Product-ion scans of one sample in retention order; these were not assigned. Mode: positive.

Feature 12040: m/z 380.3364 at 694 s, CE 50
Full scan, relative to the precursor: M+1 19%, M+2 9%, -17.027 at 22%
- dominant (above 33% of base peak): 56.3847 79.7703 94.8519 247.4616 323.6761 369.5313

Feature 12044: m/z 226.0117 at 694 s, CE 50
- dominant (above 33% of base peak): 57.3113 78.1199 81.4040 118.7811 143.3452

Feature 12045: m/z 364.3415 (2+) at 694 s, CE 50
- dominant (above 33% of base peak): 96.5376 397.4845

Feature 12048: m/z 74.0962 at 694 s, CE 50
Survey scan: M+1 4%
- dominant (above 33% of base peak): 74.0963
- intermediate (8-33%): 46.0650

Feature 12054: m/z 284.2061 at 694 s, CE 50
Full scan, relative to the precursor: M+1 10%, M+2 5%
- dominant (above 33% of base peak): 52.7251 54.4878 56.6118 83.7685

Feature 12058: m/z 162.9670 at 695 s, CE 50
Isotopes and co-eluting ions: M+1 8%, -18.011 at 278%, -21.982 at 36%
- dominant (above 33% of base peak): 41.0045 69.3054 121.0779 155.8599

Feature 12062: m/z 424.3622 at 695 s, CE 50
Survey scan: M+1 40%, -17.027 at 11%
- dominant (above 33% of base peak): 91.1129 101.9226 168.8396 171.9313 329.0200

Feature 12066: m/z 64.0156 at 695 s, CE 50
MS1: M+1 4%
- dominant (above 33% of base peak): 42.9342 43.4347

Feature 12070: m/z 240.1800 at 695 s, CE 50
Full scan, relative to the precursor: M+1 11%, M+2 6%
- dominant (above 33% of base peak): 77.0000 81.1738 89.4209

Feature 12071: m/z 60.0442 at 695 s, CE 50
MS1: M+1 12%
- dominant (above 33% of base peak): 43.0177 60.0443
- minor (below 8%): 42.0337 46.9410

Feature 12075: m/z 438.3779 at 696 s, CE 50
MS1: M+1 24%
- dominant (above 33% of base peak): 60.2382 72.7134 78.2860 81.4951 90.3178 136.7242 138.3407 182.4815 277.9198 395.7350

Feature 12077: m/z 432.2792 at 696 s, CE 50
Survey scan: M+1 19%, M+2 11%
- dominant (above 33% of base peak): 58.8872 65.0080 73.9801 74.9113 75.8803 92.9897 95.0942 96.9209 97.1332 101.1285 104.8687 117.0212 125.8435 137.8283 140.0375 141.1771 147.1909 157.9417 158.0354 195.0415 197.1854 199.9564 201.2245 203.2020 213.0616 226.1286 228.0925 236.0757 250.7399 265.7553 265.8802 278.2682 300.9975 402.1333 411.3176 423.3474

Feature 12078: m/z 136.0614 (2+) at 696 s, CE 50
- dominant (above 33% of base peak): 136.0617
- intermediate (8-33%): 62.2484 86.7719 147.7823 178.0366

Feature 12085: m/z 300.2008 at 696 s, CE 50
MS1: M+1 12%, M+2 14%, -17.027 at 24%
- dominant (above 33% of base peak): 50.5002 52.9991 100.0492 195.7735

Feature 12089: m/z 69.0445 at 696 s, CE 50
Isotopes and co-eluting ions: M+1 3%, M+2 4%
- dominant (above 33% of base peak): 69.0446
- intermediate (8-33%): 44.1919 48.5657 49.4414 49.9926 51.7668 52.7259 53.7284 56.1045 58.5381 60.4849 66.3278
- minor (below 8%): 41.2436 44.0191 53.9606 55.0186 57.9339 58.8847 59.5282 60.3534 63.0525 63.4302 64.3073

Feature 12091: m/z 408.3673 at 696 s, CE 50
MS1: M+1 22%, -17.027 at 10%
- dominant (above 33% of base peak): 62.5846 149.6787 151.7311 175.4759 284.4888

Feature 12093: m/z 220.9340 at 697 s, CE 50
- dominant (above 33% of base peak): 54.2179 96.0770 156.8880 198.8065 204.4939 207.5518

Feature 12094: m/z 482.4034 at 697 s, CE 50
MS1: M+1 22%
- dominant (above 33% of base peak): 165.9320 166.8288 354.7728 420.6954

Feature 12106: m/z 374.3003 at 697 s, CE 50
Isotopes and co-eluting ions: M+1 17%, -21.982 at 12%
- dominant (above 33% of base peak): 68.5293 110.3891 154.3994 158.3843 163.5535 255.6963 288.5236 354.9687

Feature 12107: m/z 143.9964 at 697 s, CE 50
- dominant (above 33% of base peak): 72.0810
- intermediate (8-33%): 56.4026 74.6119 98.8059 122.5898

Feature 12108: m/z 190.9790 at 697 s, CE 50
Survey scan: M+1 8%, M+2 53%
- dominant (above 33% of base peak): 94.6681 105.9633

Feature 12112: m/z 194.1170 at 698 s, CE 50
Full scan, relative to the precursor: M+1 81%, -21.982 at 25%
- dominant (above 33% of base peak): 58.0650 135.0439 194.1177
- intermediate (8-33%): 107.0491

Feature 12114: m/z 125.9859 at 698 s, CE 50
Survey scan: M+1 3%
- dominant (above 33% of base peak): 51.1944 69.1688 84.9594 100.1759

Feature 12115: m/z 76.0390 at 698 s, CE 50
- dominant (above 33% of base peak): 44.7473 76.0394

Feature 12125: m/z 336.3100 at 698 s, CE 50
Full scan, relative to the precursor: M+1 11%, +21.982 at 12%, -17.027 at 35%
- dominant (above 33% of base peak): 77.5046 98.4590 100.2888 126.4379 135.1487

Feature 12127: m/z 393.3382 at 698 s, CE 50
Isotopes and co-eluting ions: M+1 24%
- dominant (above 33% of base peak): 322.2537
- intermediate (8-33%): 144.9851 252.2315 323.9859

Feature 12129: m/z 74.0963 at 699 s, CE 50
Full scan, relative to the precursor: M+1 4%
- dominant (above 33% of base peak): 74.0963
- intermediate (8-33%): 46.0650

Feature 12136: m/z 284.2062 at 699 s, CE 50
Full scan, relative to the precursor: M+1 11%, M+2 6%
- dominant (above 33% of base peak): 59.0023 65.4195 72.6018 74.8062 86.2961 101.5216 113.3286

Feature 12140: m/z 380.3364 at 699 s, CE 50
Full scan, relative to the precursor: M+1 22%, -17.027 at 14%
- dominant (above 33% of base peak): 59.9899 115.8432 140.9866 346.0827 357.3377

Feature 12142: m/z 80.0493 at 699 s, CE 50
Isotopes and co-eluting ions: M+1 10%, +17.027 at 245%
- dominant (above 33% of base peak): 80.0494
- intermediate (8-33%): 54.5659

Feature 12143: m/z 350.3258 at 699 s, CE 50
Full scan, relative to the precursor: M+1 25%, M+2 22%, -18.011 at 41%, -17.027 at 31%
- dominant (above 33% of base peak): 82.9138 177.1691 242.2213 246.2403 315.7657

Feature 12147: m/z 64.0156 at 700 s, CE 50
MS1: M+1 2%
- dominant (above 33% of base peak): 43.7692 52.6593

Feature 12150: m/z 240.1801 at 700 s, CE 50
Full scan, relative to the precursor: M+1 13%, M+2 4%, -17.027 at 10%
- dominant (above 33% of base peak): 51.5702 56.9043 107.3043 116.7526 121.0676 198.1454

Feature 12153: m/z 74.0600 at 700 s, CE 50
- dominant (above 33% of base peak): 46.0650
- minor (below 8%): 74.0599

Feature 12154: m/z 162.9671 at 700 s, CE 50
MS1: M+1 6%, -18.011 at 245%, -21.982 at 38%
- dominant (above 33% of base peak): 44.7920 53.0538 78.3960 78.4041 101.6415 131.9869

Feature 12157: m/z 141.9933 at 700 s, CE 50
- dominant (above 33% of base peak): 105.9143 117.1537 118.9684

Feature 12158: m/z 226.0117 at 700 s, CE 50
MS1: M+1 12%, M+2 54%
- dominant (above 33% of base peak): 51.3491 54.5257 90.5470

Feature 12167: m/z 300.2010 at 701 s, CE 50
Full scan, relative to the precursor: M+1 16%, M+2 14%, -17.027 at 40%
- dominant (above 33% of base peak): 53.5160 69.1101 86.5633 92.6429 94.2365 147.8618 151.9089 223.1442

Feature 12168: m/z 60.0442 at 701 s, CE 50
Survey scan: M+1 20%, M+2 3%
- dominant (above 33% of base peak): 43.0178 60.0443
- minor (below 8%): 42.0337

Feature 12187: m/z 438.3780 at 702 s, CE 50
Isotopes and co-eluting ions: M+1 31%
- dominant (above 33% of base peak): 62.4246 71.0149 83.5221 87.1403 89.0598 105.2894 119.7328 151.2830

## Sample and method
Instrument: Thermo Orbitrap Exploris 240
Run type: blank
Project: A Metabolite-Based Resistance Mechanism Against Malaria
